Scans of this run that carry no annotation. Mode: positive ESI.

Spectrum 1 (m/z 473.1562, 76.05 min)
strong (>30%): 195.035 237.082
medium (5-30%): 103.075 116.968 417.218
weak (<5%): 100.112 361.155

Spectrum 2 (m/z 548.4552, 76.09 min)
strong (>30%): 449.440 488.366 530.523 531.435
medium (5-30%): 165.132 305.232 306.130 359.425 376.304 418.263 448.493 471.563 475.436 485.413 489.300 490.454 493.249 502.504 503.401 512.467 513.500 529.654 532.085
weak (<5%): 123.096 183.045 341.407 343.264 347.369 413.278 417.167 431.227 435.479 460.702 472.415 506.315 507.260

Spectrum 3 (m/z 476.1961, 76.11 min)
strong (>30%): 369.103 459.194
medium (5-30%): 221.093 295.188 420.287 443.174 457.547 459.795
weak (<5%): 100.117 377.267 418.380 431.383

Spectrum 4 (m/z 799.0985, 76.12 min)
strong (>30%): 100.112 184.072 429.063
medium (5-30%): 106.849 181.083 185.076 208.124 212.205 289.295 312.920 314.922 428.064 711.341

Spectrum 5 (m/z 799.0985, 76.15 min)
strong (>30%): 739.569 780.804 781.803
medium (5-30%): 184.037 429.018 463.403 517.477 525.543 552.553 553.567 605.140 657.832 658.641 668.975 669.644 681.616 699.534 722.546 724.730 725.550 737.745 738.622 740.744 742.140 753.577 755.586 762.702 763.702 764.531 765.550 767.816 770.161 770.844 782.858
weak (<5%): 736.887 756.727

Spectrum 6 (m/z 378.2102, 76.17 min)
strong (>30%): 360.340 361.272
medium (5-30%): 99.066 100.099 111.097 113.113 115.124 141.097 195.208 219.194 248.255 262.093 317.374 318.209 319.272 320.254 332.317 333.298 334.375 336.269 343.273 350.117 359.413
weak (<5%): 95.116 157.174 169.179 231.150 276.318 279.345 285.147 291.225 304.232 306.315 321.347 337.134 342.310

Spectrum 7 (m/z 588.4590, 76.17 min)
strong (>30%): 100.112
weak (<5%): 109.101 119.959 123.080 233.039 234.072 298.882 356.880 360.031 402.839 523.915

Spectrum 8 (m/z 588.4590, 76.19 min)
strong (>30%): 142.069 570.593 571.471
medium (5-30%): 292.126 453.333 458.402 483.406 489.465 509.093 512.553 514.594 525.507 528.219 530.465 531.453 543.103 544.423 546.696 552.448 553.521 558.799 569.627
weak (<5%): 218.142 317.146 342.258 383.376 395.280 424.475 429.227 435.452 440.439 452.306 471.395 507.763 511.427 529.641

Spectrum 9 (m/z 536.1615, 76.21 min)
strong (>30%): 149.044 281.050 299.061 344.975
medium (5-30%): 100.112 167.055 221.083 223.062 225.042 239.093 326.964 341.017 359.027 415.035 417.856
weak (<5%): 147.065 283.028 355.067 358.842

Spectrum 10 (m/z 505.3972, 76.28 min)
strong (>30%): 487.407
medium (5-30%): 251.094 283.151 429.241 431.407 442.048 445.378 446.689 447.470 459.413 460.427 463.660 469.533 488.337 489.790 497.174
weak (<5%): 221.156 282.107 285.181 305.209 319.182 365.380 367.247 389.377 393.361 403.374 405.116 406.281 407.358 443.525 444.306 448.416 461.404 470.425 471.333 475.302

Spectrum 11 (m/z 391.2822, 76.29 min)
strong (>30%): 148.955 279.116
medium (5-30%): 113.077 166.966 261.035 373.264
weak (<5%): 280.009 374.253

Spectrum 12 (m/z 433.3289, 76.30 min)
strong (>30%): 127.041 141.081 275.078 289.114 293.192 320.935 322.946
medium (5-30%): 99.111 148.985 211.026 307.209 415.371 416.343
weak (<5%): 166.997 209.010 275.709 287.962 319.063 342.941 345.168 373.208 375.443 388.274 397.384

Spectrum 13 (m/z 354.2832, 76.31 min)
strong (>30%): 103.042 175.021 337.193
medium (5-30%): 336.343
weak (<5%): 335.369

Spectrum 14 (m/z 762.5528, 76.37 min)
strong (>30%): 100.112 184.072
medium (5-30%): 495.264 551.326 607.388
weak (<5%): 185.076 663.450

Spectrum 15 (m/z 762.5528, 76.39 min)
strong (>30%): 663.511
medium (5-30%): 184.011 607.470 744.727
weak (<5%): 664.411 743.774 745.862

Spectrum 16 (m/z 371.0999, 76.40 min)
strong (>30%): 195.035
medium (5-30%): 116.968 268.949 285.008 310.996 329.006 355.068
weak (<5%): 106.086 118.983 159.014 192.897 353.042

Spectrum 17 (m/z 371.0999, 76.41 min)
strong (>30%): 355.053
medium (5-30%): 259.148 328.984 353.254 355.812
weak (<5%): 129.027 147.089 194.971 241.068

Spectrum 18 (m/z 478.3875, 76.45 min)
strong (>30%): 433.373 461.289
medium (5-30%): 371.148 460.480
weak (<5%): 404.354 418.342 420.444 434.423 443.305

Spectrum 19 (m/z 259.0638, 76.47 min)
strong (>30%): 217.138 241.165 242.169
medium (5-30%): 109.126 127.117 159.122 173.217 185.121 189.148 198.215 199.115 201.150 202.110 203.102 211.032 213.091 215.164 216.182 223.192 224.193 230.186 231.107
weak (<5%): 81.075 97.008 115.099 138.148 139.921 149.188 156.895 163.190 184.161 206.925 210.241 226.096 227.201 246.939

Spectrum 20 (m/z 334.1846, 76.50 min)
strong (>30%): 97.097 101.047 113.029 169.126 171.141 316.256 317.174
medium (5-30%): 79.112 99.120 111.090 115.122 123.120 125.035 131.099 141.092 149.013 151.161 155.079 157.140 167.038 183.043 203.145 225.202 243.230 256.159 257.238 267.096 271.193 274.230 276.219 289.205 292.273 292.994 298.317 299.174 317.883

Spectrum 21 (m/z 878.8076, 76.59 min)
strong (>30%): 577.592 578.617 579.600 604.630 605.610
medium (5-30%): 580.596 597.560 603.576 860.872 861.876
weak (<5%): 575.708 576.609 581.632 606.520 607.611 623.573 843.918

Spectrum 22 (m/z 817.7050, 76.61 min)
strong (>30%): 184.044 799.655
medium (5-30%): 185.082 186.029 632.774 757.609 800.720
weak (<5%): 560.858 655.525 677.693 687.546 743.771 759.777 771.853 781.776 787.739 801.664 808.734

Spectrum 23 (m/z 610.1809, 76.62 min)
strong (>30%): 285.008 355.068
medium (5-30%): 100.112 149.044 167.055 221.083 239.094 281.050 283.262 299.060 344.975 400.983 415.035 418.994
weak (<5%): 225.041 266.997

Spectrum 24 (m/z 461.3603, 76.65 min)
strong (>30%): 149.023
medium (5-30%): 100.112 255.119 387.169
weak (<5%): 101.115 137.819 172.086 227.117 332.144 389.253 461.365

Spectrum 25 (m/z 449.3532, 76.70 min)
strong (>30%): 141.096 142.090 289.184 290.190 291.157 309.197 431.386
medium (5-30%): 85.116 86.108 100.099 143.120 148.979 307.230 308.284 389.265 403.474 430.382 432.316 433.139
weak (<5%): 123.125 150.073 151.038 153.133 235.228 251.246 263.265 319.259 361.290 387.314 391.405 393.372 404.358 405.329 413.378 414.417 421.440

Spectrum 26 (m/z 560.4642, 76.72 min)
strong (>30%): 461.375 542.511 543.524
medium (5-30%): 443.332 447.338 460.538 472.471 497.281 500.447 502.474 503.725 509.385 515.383 524.550 525.453 551.663
weak (<5%): 123.088 137.087 187.195 267.227 276.273 349.391 383.411 390.249 409.439 416.424 428.376 430.313 441.326 481.369 484.371 489.437 501.509 514.684 526.384 545.558

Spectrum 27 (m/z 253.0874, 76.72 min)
strong (>30%): 108.926 168.983
medium (5-30%): 100.112 116.968 126.937 132.962 150.973 195.035 211.030
weak (<5%): 95.085 98.984 107.085 109.101 112.039 121.101 123.080 123.117 137.095 149.132 150.955 177.127 193.122 195.100 211.153 217.158 235.144 235.164 235.184 235.219

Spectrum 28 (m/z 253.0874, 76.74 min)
strong (>30%): 210.939 235.110
medium (5-30%): 59.090 168.912 192.961 194.952 197.119 207.124 217.211
weak (<5%): 100.135 123.165 151.049 175.089 177.129 179.066 225.058

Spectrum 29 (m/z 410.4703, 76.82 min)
strong (>30%): 392.285 393.250
medium (5-30%): 97.136 100.133 216.964 311.254 350.249 351.164 352.265 353.213 365.347 369.157 374.424 375.321
weak (<5%): 123.057 138.084 164.147 165.064 205.165 222.171 261.202 280.210 290.313 294.257 297.317 306.269 310.329 322.246 323.270 336.328 337.270 347.309 355.140 367.291 368.239 381.270

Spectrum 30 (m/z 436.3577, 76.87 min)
strong (>30%): 100.115 391.281
medium (5-30%): 325.000 376.337 390.407 418.377 419.313
weak (<5%): 323.061 324.134 337.328 401.290 417.463

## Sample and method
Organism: Mus musculus
MS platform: LTQ Orbitrap Velos Pro
Time: 2 days
Material: lung
Method: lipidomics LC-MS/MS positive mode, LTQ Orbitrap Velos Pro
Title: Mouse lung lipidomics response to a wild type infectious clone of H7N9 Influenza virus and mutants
